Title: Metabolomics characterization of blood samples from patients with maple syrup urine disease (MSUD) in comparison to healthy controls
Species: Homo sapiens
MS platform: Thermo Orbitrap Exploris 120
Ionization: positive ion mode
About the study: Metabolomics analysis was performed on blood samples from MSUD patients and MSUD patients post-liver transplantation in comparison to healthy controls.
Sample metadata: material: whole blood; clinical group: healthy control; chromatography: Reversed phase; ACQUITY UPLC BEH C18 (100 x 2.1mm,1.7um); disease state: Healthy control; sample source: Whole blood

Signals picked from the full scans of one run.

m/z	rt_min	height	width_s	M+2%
130.0500	1.05	1.3e6	1	-
68.2407	1.05	5.8e5	1	-
651.1061	1.05	4.2e5	5	-
242.5619	1.05	3.7e5	5	-
711.1269	1.05	2.9e5	8	-
635.1275	1.05	1.2e5	2	-
78.9991	1.05	1.1e5	3	-
335.0431	1.06	9.2e5	7	-
307.5927	1.06	5.3e5	3	-
187.6235	1.06	3.7e5	4	-
143.9969	1.06	3.3e5	14	-
100.0141	1.06	2.0e5	2	-
177.0870	1.06	1.6e5	7	-
73.5318	1.06	1.6e5	3	-
316.0774	1.06	1.2e5	6	-
275.5673	1.06	1.5e6	4	-
919.2357	1.06	1.2e6	3	-
205.1183	1.06	1.1e6	3	-
639.6150	1.06	9.8e5	2	-
587.0370	1.06	6.7e5	6	-
331.5414	1.06	5.5e5	4	-
480.0856	1.06	5.2e5	7	-
76.8963	1.06	4.9e5	4	-
538.1277	1.06	4.9e5	3	-
352.0807	1.06	4.8e5	3	-
584.3069	1.06	4.6e5	2	-
151.0353	1.06	3.1e5	4	-
91.0276	1.06	2.6e5	1	-
179.0486	1.06	2.5e5	2	-
77.0208	1.06	2.4e5	4	-
90.5070	1.06	1.7e5	5	-
307.6062	1.06	1.5e5	3	-
79.5196	1.06	1.4e5	3	-
71.0290	1.06	1.4e5	3	-
946.1954	1.06	1.3e5	2	-
332.0570	1.06	1.3e5	4	-
77.0203	1.06	1.3e5	3	-
333.5447	1.06	1.2e5	3	-
148.0185	1.06	1.2e5	2	-
156.9660	1.06	1.1e5	3	-
